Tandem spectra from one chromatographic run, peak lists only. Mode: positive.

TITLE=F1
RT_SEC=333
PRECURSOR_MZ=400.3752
m/e,relative abundance
383.355,1000
88.113,595
271.156,308
113.061,267
400.380,255
383.274,123
383.294,104
131.070,82
382.415,77
67.059,71
85.064,62
67.054,47
121.065,43
361.256,43
89.062,40
100.115,34
57.073,31
200.075,24
95.052,22
END

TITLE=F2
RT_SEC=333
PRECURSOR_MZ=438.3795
m/e,relative abundance
393.283,1000
239.152,390
88.114,270
89.116,190
339.255,186
END

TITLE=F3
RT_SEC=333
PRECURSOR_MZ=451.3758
m/e,relative abundance
451.376,1000
352.356,345
177.090,284
293.215,209
409.332,203
391.312,181
151.079,160
59.062,157
165.090,111
303.228,101
388.968,95
265.185,94
233.153,88
88.116,81
307.222,76
350.177,72
179.108,64
409.354,58
392.289,57
85.104,53
71.088,53
307.237,51
247.169,45
215.146,42
57.074,40
102.130,39
391.340,38
373.301,37
END

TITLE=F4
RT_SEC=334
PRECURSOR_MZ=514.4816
m/e,relative abundance
514.481,1000
88.113,589
268.975,89
199.095,58
102.133,37
286.976,31
286.990,31
115.040,29
END

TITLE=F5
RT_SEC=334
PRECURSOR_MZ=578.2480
m/e,relative abundance
326.969,1000
578.247,325
501.164,217
328.981,179
386.966,152
344.979,136
346.995,110
561.228,83
371.025,82
389.048,60
417.077,53
435.090,35
431.083,34
477.142,34
519.162,30
431.098,27
346.981,26
459.126,25
325.930,21
END

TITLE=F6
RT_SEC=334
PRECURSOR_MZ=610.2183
m/e,relative abundance
386.968,1000
402.962,215
610.222,211
491.090,126
431.031,97
388.983,53
533.140,47
449.039,38
593.197,33
END

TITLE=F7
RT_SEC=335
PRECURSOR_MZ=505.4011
m/e,relative abundance
505.407,1000
59.064,374
386.957,185
403.034,147
326.983,85
399.012,83
312.951,74
88.113,39
340.976,19
326.967,19
END

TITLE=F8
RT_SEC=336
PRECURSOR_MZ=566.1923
m/e,relative abundance
386.969,1000
372.988,344
566.192,272
433.046,98
326.969,78
312.948,74
493.097,52
370.942,51
385.739,48
489.104,45
493.121,36
402.960,29
461.962,26
388.991,26
400.980,24
431.014,21
431.041,21
END

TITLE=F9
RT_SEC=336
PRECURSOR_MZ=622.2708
m/e,relative abundance
326.967,1000
344.978,759
489.138,430
281.051,276
362.980,267
447.080,191
387.029,190
545.170,179
605.243,169
489.105,123
341.026,120
326.999,118
402.978,107
386.967,103
429.069,103
355.066,101
387.013,90
373.011,89
503.145,86
415.037,78
415.059,78
545.222,71
423.045,71
475.116,67
207.038,61
371.098,59
443.084,48
401.017,46
END

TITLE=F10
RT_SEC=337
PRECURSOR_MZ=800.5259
m/e,relative abundance
800.516,1000
741.436,213
617.452,170
184.074,94
741.483,70
392.288,53
391.280,34
742.544,31
520.955,26
149.021,24
393.288,22
460.948,22
268.983,21
150.026,19
393.304,19
635.065,17
782.566,14
695.151,14
522.972,12
113.127,11
100.113,10
742.521,9
279.156,9
151.035,8
261.152,8
271.000,6
END

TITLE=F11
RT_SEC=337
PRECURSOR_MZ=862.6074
m/e,relative abundance
804.551,1000
862.602,225
184.074,117
END

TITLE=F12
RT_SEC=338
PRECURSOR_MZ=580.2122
m/e,relative abundance
400.986,1000
326.966,536
328.963,335
580.216,237
461.080,215
401.019,198
419.028,161
415.033,155
503.128,148
388.957,113
563.178,111
344.978,79
459.058,78
384.951,73
346.987,66
443.021,58
401.039,55
536.010,55
417.017,52
386.979,50
330.993,47
479.078,43
461.943,42
526.885,36
493.164,35
437.087,33
429.054,33
384.980,31
END

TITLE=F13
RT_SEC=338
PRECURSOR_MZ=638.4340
m/e,relative abundance
638.433,1000
621.317,481
88.113,228
354.190,178
431.171,111
353.186,108
509.190,107
565.242,90
386.966,82
432.189,67
229.097,61
298.128,60
453.119,51
285.162,46
297.133,44
446.967,43
388.973,38
223.053,38
215.143,35
173.036,33
636.385,33
335.182,32
324.180,30
432.163,29
368.207,28
636.426,27
311.139,27
375.116,27
END

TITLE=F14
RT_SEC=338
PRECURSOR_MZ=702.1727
m/e,relative abundance
184.073,1000
355.067,586
429.088,287
506.975,255
446.935,228
702.167,217
448.974,213
326.973,195
386.977,168
460.949,168
281.051,156
372.996,144
522.915,136
185.079,129
521.047,127
223.066,124
341.016,123
429.102,108
253.013,95
447.114,91
581.040,90
266.995,89
446.977,87
73.047,83
595.921,82
447.100,79
625.105,72
538.959,69
END

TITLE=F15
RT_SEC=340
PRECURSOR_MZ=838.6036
m/e,relative abundance
780.550,1000
838.597,557
184.072,151
END

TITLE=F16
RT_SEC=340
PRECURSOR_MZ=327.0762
m/e,relative abundance
327.077,1000
98.985,880
250.996,479
296.918,464
174.996,427
296.945,82
228.090,72
227.083,54
215.032,52
206.953,51
146.918,43
80.975,32
END

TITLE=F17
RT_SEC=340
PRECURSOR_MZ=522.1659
m/e,relative abundance
372.990,1000
386.966,557
312.950,527
445.087,224
298.937,208
505.145,182
417.061,170
522.163,163
326.970,157
132.143,150
461.949,88
184.063,84
326.957,74
504.352,61
71.087,46
375.007,27
372.955,26
370.956,26
END

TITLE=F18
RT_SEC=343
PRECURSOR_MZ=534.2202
m/e,relative abundance
326.968,1000
312.989,253
457.124,169
401.080,139
534.225,122
461.133,117
178.998,77
328.992,63
341.009,46
461.176,42
249.073,42
427.130,41
387.048,39
373.039,38
328.957,36
307.117,35
517.208,34
255.003,32
397.044,30
386.967,29
342.994,27
310.976,26
239.006,23
443.116,21
419.074,20
END

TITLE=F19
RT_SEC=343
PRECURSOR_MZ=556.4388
m/e,relative abundance
556.437,1000
371.229,393
133.085,160
538.504,87
539.419,52
299.021,52
89.059,49
374.951,43
252.982,36
88.115,21
177.114,15
387.973,15
73.047,13
283.050,13
END

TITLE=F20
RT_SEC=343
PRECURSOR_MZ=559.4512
m/e,relative abundance
559.445,1000
59.062,595
59.070,162
151.096,47
END

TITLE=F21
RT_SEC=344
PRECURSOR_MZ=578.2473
m/e,relative abundance
326.965,1000
431.082,182
578.250,171
386.967,151
346.992,137
328.979,131
389.037,117
344.976,102
371.028,74
491.153,35
388.986,22
END

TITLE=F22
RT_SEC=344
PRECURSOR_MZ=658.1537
m/e,relative abundance
495.441,1000
448.968,952
658.150,662
441.314,310
357.064,290
355.069,276
415.047,240
509.437,240
462.957,216
341.059,196
413.292,187
400.988,177
341.033,163
281.040,158
385.256,139
462.973,127
623.491,118
386.968,116
475.008,116
581.114,114
637.107,89
147.070,86
581.140,85
493.038,79
270.975,78
479.005,77
266.999,77
462.931,76
END

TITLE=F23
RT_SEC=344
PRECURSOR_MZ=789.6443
m/e,relative abundance
184.073,1000
731.542,978
578.523,563
185.075,169
313.273,159
314.280,129
577.516,93
339.284,79
340.295,77
648.499,74
730.545,68
648.530,59
771.630,54
596.536,45
515.320,44
771.602,40
780.541,36
578.561,36
580.958,31
516.328,29
END

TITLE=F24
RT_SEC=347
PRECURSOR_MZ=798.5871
m/e,relative abundance
391.283,1000
149.022,258
184.072,197
279.160,87
167.033,70
496.339,66
261.146,47
740.539,31
113.134,26
780.595,21
745.570,21
745.600,21
END

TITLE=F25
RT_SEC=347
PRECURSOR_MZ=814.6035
m/e,relative abundance
756.552,1000
814.593,402
184.072,150
END

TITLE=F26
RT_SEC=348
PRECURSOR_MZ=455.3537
m/e,relative abundance
455.349,1000
414.268,264
117.037,213
381.322,162
327.003,43
268.985,39
77.007,16
143.088,14
END

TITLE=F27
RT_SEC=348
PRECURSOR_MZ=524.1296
m/e,relative abundance
386.967,1000
524.127,451
372.992,416
312.989,358
400.983,353
374.988,353
326.969,228
312.947,206
314.950,145
437.057,145
370.943,144
388.966,144
328.965,143
384.967,109
184.071,97
298.928,96
375.013,81
372.938,74
506.372,70
447.041,66
437.081,65
327.969,63
314.963,55
387.985,55
313.957,49
461.030,45
447.057,44
447.072,44
END

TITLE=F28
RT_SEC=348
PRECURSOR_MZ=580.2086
m/e,relative abundance
415.001,1000
386.968,791
580.204,475
401.021,460
461.079,257
372.988,228
326.965,198
388.966,124
328.969,113
503.117,105
419.027,100
563.193,89
402.959,70
417.018,68
370.944,58
400.975,57
459.064,50
398.983,46
372.951,45
431.025,42
389.017,40
433.056,36
312.952,33
348.984,32
298.935,25
390.993,23
391.043,23
327.956,21
END

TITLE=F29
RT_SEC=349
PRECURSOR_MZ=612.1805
m/e,relative abundance
446.972,1000
612.181,497
432.994,409
386.969,201
460.950,180
493.053,119
595.144,56
372.950,56
355.069,51
281.048,43
491.035,41
448.991,34
73.049,32
371.103,27
535.096,25
444.955,24
505.086,23
END

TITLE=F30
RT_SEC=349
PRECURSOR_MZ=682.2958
m/e,relative abundance
326.968,1000
277.113,802
307.120,794
386.974,690
515.161,654
207.028,574
401.001,552
401.019,527
461.036,484
341.016,479
682.293,444
119.084,406
455.151,401
605.198,401
475.062,382
545.147,351
326.954,317
192.983,313
327.001,291
388.974,272
400.981,269
397.116,250
267.037,225
489.036,222
120.083,220
475.084,219
73.051,214
446.978,212
END

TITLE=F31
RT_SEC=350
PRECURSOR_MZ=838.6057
m/e,relative abundance
780.552,1000
838.604,220
184.073,133
END

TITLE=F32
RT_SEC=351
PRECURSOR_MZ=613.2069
m/e,relative abundance
447.973,1000
433.993,252
446.976,227
461.952,159
387.969,141
494.055,109
432.994,77
356.069,74
372.104,65
386.970,53
596.162,51
282.053,49
355.073,48
492.039,42
373.953,41
460.955,39
281.050,38
371.105,38
372.954,32
449.993,32
73.047,30
536.104,25
430.096,24
452.004,22
END

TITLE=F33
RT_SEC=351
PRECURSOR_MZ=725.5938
m/e,relative abundance
666.483,1000
542.490,611
END

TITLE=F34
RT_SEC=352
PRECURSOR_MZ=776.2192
m/e,relative abundance
776.214,1000
520.952,788
184.074,688
460.951,380
594.999,296
597.025,259
718.529,246
703.576,241
506.977,220
608.990,212
580.963,195
536.963,176
522.953,170
639.068,166
534.963,166
725.569,159
725.554,132
655.005,129
520.989,125
697.039,120
657.042,117
699.120,111
594.921,111
326.971,107
542.481,106
666.484,104
386.967,99
754.520,97
END

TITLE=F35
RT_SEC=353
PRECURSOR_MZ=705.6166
m/e,relative abundance
184.073,1000
185.076,330
186.078,141
687.567,53
125.000,28
END

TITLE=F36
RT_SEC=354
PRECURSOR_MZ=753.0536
m/e,relative abundance
725.556,1000
184.073,428
666.483,399
703.582,356
726.554,289
753.053,257
703.560,247
743.458,172
619.473,150
542.486,99
667.491,71
704.576,64
751.173,63
542.510,57
478.324,47
703.624,40
744.462,37
704.604,32
185.076,28
525.327,28
667.523,24
597.455,22
597.490,22
547.468,21
524.317,21
END

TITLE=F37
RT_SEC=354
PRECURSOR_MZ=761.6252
m/e,relative abundance
703.573,1000
184.073,376
478.331,34
756.542,25
185.076,24
633.414,24
731.987,21
683.448,21
END

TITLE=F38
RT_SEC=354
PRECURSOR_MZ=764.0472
m/e,relative abundance
184.073,1000
725.554,782
623.506,543
579.532,434
764.047,285
666.489,243
726.558,220
542.477,152
622.516,137
743.461,106
619.467,102
522.949,74
705.575,46
543.478,40
446.969,36
762.135,36
667.489,33
667.519,33
666.447,33
620.451,32
542.494,30
542.506,30
620.471,21
596.946,21
END

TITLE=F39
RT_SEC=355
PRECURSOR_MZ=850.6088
m/e,relative abundance
792.555,1000
184.074,425
832.552,60
832.609,54
832.586,48
524.354,41
594.941,36
830.587,31
763.457,24
619.461,22
819.542,20
798.294,20
END

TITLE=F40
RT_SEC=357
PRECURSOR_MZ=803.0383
m/e,relative abundance
744.462,1000
619.468,868
620.471,860
743.463,640
413.266,208
782.568,153
184.073,143
803.040,123
781.559,78
598.490,71
146.982,68
597.486,56
780.553,56
783.569,40
745.569,29
487.221,27
800.972,26
313.273,25
745.544,24
744.557,22
END

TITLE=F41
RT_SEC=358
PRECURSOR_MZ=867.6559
m/e,relative abundance
780.551,1000
184.073,122
809.578,115
806.566,30
808.570,29
END

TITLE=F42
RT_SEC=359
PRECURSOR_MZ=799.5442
m/e,relative abundance
391.284,1000
392.288,988
740.486,478
184.074,395
524.312,369
149.023,350
478.329,321
616.495,243
741.567,203
671.399,193
794.505,144
671.905,121
616.521,119
597.486,101
795.527,100
769.554,99
759.440,98
782.551,96
739.583,91
280.165,89
786.548,87
502.325,87
409.315,85
797.071,82
778.541,77
461.953,76
770.543,74
167.035,73
END

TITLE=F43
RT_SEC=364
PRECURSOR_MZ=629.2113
m/e,relative abundance
629.214,1000
374.097,313
357.068,310
358.069,294
372.103,292
373.098,270
356.071,222
448.118,189
283.049,127
355.069,123
371.104,115
343.012,92
268.996,90
225.059,89
282.048,88
284.051,87
281.051,86
432.095,84
223.064,79
447.115,78
267.998,72
446.118,67
344.020,61
342.019,58
224.062,57
431.098,55
341.013,47
267.002,45
END

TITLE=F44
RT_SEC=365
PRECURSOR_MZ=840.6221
m/e,relative abundance
782.568,1000
184.073,148
END

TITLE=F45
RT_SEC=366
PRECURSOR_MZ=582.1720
m/e,relative abundance
386.968,1000
582.171,422
461.023,420
388.968,345
400.985,308
475.001,146
326.966,90
565.145,74
374.986,70
387.972,66
372.989,59
372.951,57
505.088,54
463.040,50
415.001,43
312.987,42
370.935,34
433.036,32
435.043,32
END

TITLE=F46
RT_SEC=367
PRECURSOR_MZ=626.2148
m/e,relative abundance
355.070,1000
371.101,927
626.214,604
445.120,401
281.051,395
341.018,311
266.999,283
429.089,266
223.064,257
207.032,121
297.083,116
519.138,56
73.049,31
147.066,26
503.107,25
265.020,21
END

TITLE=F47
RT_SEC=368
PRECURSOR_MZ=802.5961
m/e,relative abundance
802.591,1000
782.564,552
184.073,229
744.550,56
781.554,46
780.562,42
743.458,28
619.471,23
END

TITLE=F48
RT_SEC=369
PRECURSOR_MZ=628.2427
m/e,relative abundance
373.101,1000
357.069,941
371.101,602
355.070,512
447.119,449
356.070,384
372.102,362
431.089,288
281.051,283
343.017,270
283.049,260
266.999,232
268.997,205
223.063,204
341.018,169
282.053,139
225.061,130
445.118,124
446.121,111
207.032,108
267.999,97
342.016,92
297.082,86
299.082,79
429.087,77
224.064,74
521.136,65
430.092,64
END

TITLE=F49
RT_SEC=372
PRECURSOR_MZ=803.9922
m/e,relative abundance
783.572,1000
782.570,699
184.074,609
784.578,450
745.476,189
621.488,176
758.566,120
185.076,57
579.528,26
623.488,24
759.575,20
END

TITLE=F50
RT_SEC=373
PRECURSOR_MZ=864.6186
m/e,relative abundance
806.568,1000
864.619,210
184.073,112
END

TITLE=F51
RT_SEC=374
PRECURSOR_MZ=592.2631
m/e,relative abundance
326.965,1000
389.041,234
346.993,224
592.263,178
328.983,167
449.098,141
344.977,81
365.003,47
371.023,41
445.105,36
407.047,34
312.947,26
505.158,21
431.080,20
END

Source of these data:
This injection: run type: pooled QC
Study: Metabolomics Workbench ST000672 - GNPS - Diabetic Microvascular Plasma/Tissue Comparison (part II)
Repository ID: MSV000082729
